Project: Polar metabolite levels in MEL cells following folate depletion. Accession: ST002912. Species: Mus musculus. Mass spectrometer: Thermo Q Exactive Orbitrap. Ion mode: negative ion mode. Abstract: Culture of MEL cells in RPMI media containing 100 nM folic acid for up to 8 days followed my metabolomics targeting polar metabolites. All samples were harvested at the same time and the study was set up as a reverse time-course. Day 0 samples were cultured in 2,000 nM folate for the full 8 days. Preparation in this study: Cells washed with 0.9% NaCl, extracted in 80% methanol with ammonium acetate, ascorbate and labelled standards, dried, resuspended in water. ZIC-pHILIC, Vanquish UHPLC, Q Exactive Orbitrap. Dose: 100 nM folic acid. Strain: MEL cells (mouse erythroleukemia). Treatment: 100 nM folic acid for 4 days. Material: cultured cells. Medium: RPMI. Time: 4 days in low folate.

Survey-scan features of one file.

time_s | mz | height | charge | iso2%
411 | 213.187 | 3.4e4 | - | -
411 | 199.023 | 3.2e4 | - | -
411 | 150.002 | 3.0e4 | - | -
412 | 102.020 | 4.5e5 | - | -
412 | 179.015 | 5.3e4 | - | -
412 | 129.031 | 2.9e4 | - | -
414 | 150.043 | 2.5e5 | - | -
414 | 159.067 | 2.8e4 | - | -
415 | 127.004 | 7.4e4 | - | -
415 | 239.130 | 2.9e4 | - | -
415 | 255.001 | 2.9e4 | - | -
417 | 243.063 | 1.3e5 | - | -
417 | 117.005 | 6.9e4 | - | -
417 | 197.007 | 2.8e4 | - | -
418 | 417.573 | 4.5e4 | - | -
418 | 275.998 | 4.0e4 | - | -
418 | 213.997 | 2.7e4 | - | -
420 | 100.004 | 3.9e5 | - | -
420 | 263.016 | 6.5e4 | - | -
420 | 129.015 | 6.2e4 | - | -
420 | 276.995 | 2.9e4 | - | -
420 | 280.044 | 2.9e4 | - | -
420 | 166.015 | 2.9e4 | - | -
420 | 164.029 | 2.9e4 | - | -
420 | 254.221 | 2.8e4 | - | -
421 | 254.029 | 7.9e4 | - | -
421 | 254.029 | 7.0e4 | - | -
421 | 242.221 | 2.6e4 | - | -
423 | 159.015 | 1.2e5 | - | -
423 | 254.005 | 5.6e4 | - | -
423 | 202.027 | 3.6e4 | - | -
423 | 143.047 | 3.2e4 | - | -
426 | 174.993 | 3.8e5 | - | -
426 | 217.084 | 1.7e5 | - | -
426 | 156.991 | 1.6e5 | - | -
426 | 207.052 | 1.2e5 | - | -
426 | 234.984 | 8.6e4 | - | -
426 | 132.868 | 5.6e4 | - | -
426 | 203.024 | 3.9e4 | - | -
426 | 296.075 | 2.7e4 | - | -
428 | 122.086 | 4.8e5 | - | -
428 | 217.004 | 4.6e5 | - | -
428 | 99.007 | 3.8e5 | - | -
428 | 132.982 | 3.8e5 | - | -
428 | 201.026 | 3.1e5 | - | -
428 | 130.088 | 2.9e5 | - | -
428 | 125.901 | 1.1e5 | - | -
428 | 234.976 | 5.6e4 | - | -
428 | 240.970 | 5.4e4 | - | -
428 | 322.115 | 5.2e4 | - | -
428 | 221.025 | 4.7e4 | - | -
428 | 274.021 | 4.4e4 | - | -
428 | 131.035 | 3.3e4 | - | -
428 | 134.866 | 3.2e4 | - | -
428 | 246.982 | 3.1e4 | - | -
430 | 100.004 | 5.3e5 | - | -
430 | 72.993 | 3.7e5 | - | -
430 | 279.063 | 3.4e5 | - | -
430 | 319.079 | 2.7e5 | - | -
430 | 134.049 | 1.2e5 | - | -
430 | 210.039 | 1.0e5 | - | -
430 | 127.898 | 7.3e4 | - | -
430 | 149.945 | 4.0e4 | - | -
430 | 103.957 | 3.2e4 | - | -
433 | 338.074 | 3.6e5 | - | -
433 | 150.018 | 2.9e5 | - | -
433 | 176.057 | 2.3e5 | - | -
433 | 116.036 | 1.6e5 | - | -
433 | 187.073 | 1.6e5 | - | -
433 | 213.013 | 1.4e5 | - | -
433 | 189.041 | 1.4e5 | - | -
433 | 147.947 | 1.2e5 | - | -
433 | 74.025 | 7.9e4 | - | -
433 | 324.035 | 7.0e4 | - | -
433 | 432.114 | 6.8e4 | - | -
433 | 203.104 | 4.4e4 | - | -
433 | 214.833 | 4.2e4 | - | -
433 | 125.036 | 3.1e4 | - | -
433 | 501.134 | 2.8e4 | - | -
435 | 123.902 | 3.6e5 | - | -
435 | 192.034 | 3.6e5 | - | -
435 | 111.020 | 3.4e5 | - | -
435 | 347.038 | 2.8e5 | - | -
435 | 171.067 | 2.4e5 | - | -
435 | 259.130 | 2.2e5 | - | -
435 | 270.102 | 1.9e5 | - | -
435 | 136.041 | 1.8e5 | - | -
435 | 187.025 | 1.5e5 | - | -
435 | 395.048 | 1.1e5 | - | -
435 | 367.053 | 1.1e5 | - | -
435 | 219.015 | 9.4e4 | - | -
435 | 247.047 | 8.6e4 | - | -
435 | 202.012 | 8.3e4 | - | -
435 | 283.079 | 8.1e4 | - | -
435 | 137.036 | 8.0e4 | - | -
435 | 183.987 | 6.8e4 | - | -
435 | 114.981 | 6.6e4 | - | -
435 | 175.062 | 5.7e4 | - | -
435 | 233.078 | 5.6e4 | - | -
435 | 137.004 | 5.5e4 | - | -
435 | 157.015 | 4.9e4 | - | -
435 | 212.835 | 3.6e4 | - | -
435 | 149.046 | 2.9e4 | - | -
437 | 113.036 | 3.5e5 | - | -
437 | 146.966 | 1.9e5 | - | -
437 | 275.998 | 1.2e5 | - | -
437 | 272.027 | 1.2e5 | - | -
437 | 121.082 | 1.1e5 | - | -
437 | 242.080 | 9.6e4 | - | -
437 | 201.005 | 7.6e4 | - | -
437 | 271.043 | 5.8e4 | - | -
437 | 130.932 | 5.8e4 | - | -
437 | 164.979 | 3.8e4 | - | -
439 | 125.901 | 1.1e5 | - | -
439 | 116.935 | 8.1e4 | - | -
439 | 410.565 | 5.1e4 | - | -
439 | 282.085 | 4.8e4 | - | -
439 | 227.093 | 4.6e4 | - | -
439 | 215.013 | 4.1e4 | - | -
439 | 406.046 | 3.8e4 | - | -
442 | 390.038 | 2.9e5 | - | -
442 | 392.037 | 1.7e5 | - | -
442 | 187.098 | 1.6e5 | - | -
442 | 114.937 | 1.4e5 | - | -
442 | 293.998 | 1.1e5 | - | -
442 | 151.027 | 8.7e4 | - | -
442 | 239.141 | 7.6e4 | - | -
442 | 238.095 | 7.1e4 | - | -
442 | 164.058 | 6.8e4 | - | -
442 | 405.030 | 6.3e4 | - | -
442 | 154.088 | 6.1e4 | - | -
442 | 155.047 | 5.6e4 | - | -
442 | 132.868 | 5.1e4 | - | -
442 | 233.155 | 4.4e4 | - | -
442 | 128.971 | 4.3e4 | - | -
442 | 221.083 | 4.3e4 | - | -
442 | 245.115 | 3.9e4 | - | -
442 | 363.039 | 3.7e4 | - | -
442 | 238.128 | 3.6e4 | - | -
442 | 80.012 | 3.4e4 | - | -
442 | 254.221 | 3.2e4 | - | -
442 | 213.016 | 3.1e4 | - | -
444 | 294.994 | 4.2e5 | - | -
444 | 191.029 | 1.3e5 | - | -
444 | 281.016 | 1.1e5 | - | -
444 | 290.100 | 1.0e5 | - | -
444 | 240.111 | 7.9e4 | - | -
444 | 423.060 | 7.7e4 | - | -
444 | 369.009 | 7.1e4 | - | -
444 | 325.069 | 5.1e4 | - | -
444 | 131.072 | 4.7e4 | - | -
444 | 147.067 | 4.2e4 | - | -
444 | 114.015 | 3.9e4 | - | -
444 | 190.933 | 3.8e4 | - | -
444 | 187.062 | 3.4e4 | - | -
444 | 242.177 | 3.3e4 | - | -
444 | 407.064 | 3.1e4 | - | -
446 | 95.980 | 3.3e5 | - | -
446 | 96.978 | 2.2e5 | - | -
446 | 213.002 | 1.7e5 | - | -
446 | 373.023 | 1.5e5 | - | -
446 | 191.011 | 1.4e5 | - | -
446 | 129.025 | 1.2e5 | - | -
446 | 142.051 | 7.9e4 | - | -
446 | 389.054 | 6.1e4 | - | -
446 | 115.053 | 5.9e4 | - | -
446 | 455.099 | 5.6e4 | - | -
446 | 109.041 | 4.7e4 | - | -
446 | 205.160 | 4.6e4 | - | -
446 | 211.098 | 4.5e4 | - | -
446 | 267.234 | 4.4e4 | - | -
446 | 137.105 | 4.0e4 | - | -
446 | 128.980 | 4.0e4 | - | -
446 | 113.000 | 3.9e4 | - | -
446 | 250.987 | 3.1e4 | - | -
446 | 112.990 | 3.0e4 | - | -
446 | 168.955 | 2.9e4 | - | -
446 | 100.988 | 2.7e4 | - | -
449 | 784.157 | 4.5e5 | 1 | -
449 | 391.573 | 3.6e5 | 2 | -
449 | 103.999 | 3.2e5 | - | -
449 | 372.972 | 2.2e5 | - | -
449 | 390.050 | 2.1e5 | - | -
449 | 114.052 | 9.9e4 | - | -
449 | 126.905 | 9.5e4 | - | -
449 | 114.060 | 9.3e4 | - | -
449 | 312.173 | 7.3e4 | - | -
449 | 376.120 | 6.2e4 | - | -
449 | 151.002 | 6.2e4 | - | -
449 | 371.976 | 5.6e4 | - | -
449 | 154.015 | 5.2e4 | - | -
449 | 119.067 | 5.2e4 | - | -
449 | 372.027 | 5.0e4 | - | -
449 | 86.033 | 5.0e4 | - | -
449 | 118.999 | 4.9e4 | - | -
449 | 300.018 | 4.5e4 | - | -
449 | 146.025 | 4.5e4 | - | -
449 | 412.111 | 4.4e4 | - | -
449 | 389.019 | 4.2e4 | - | -
449 | 114.089 | 3.6e4 | - | -
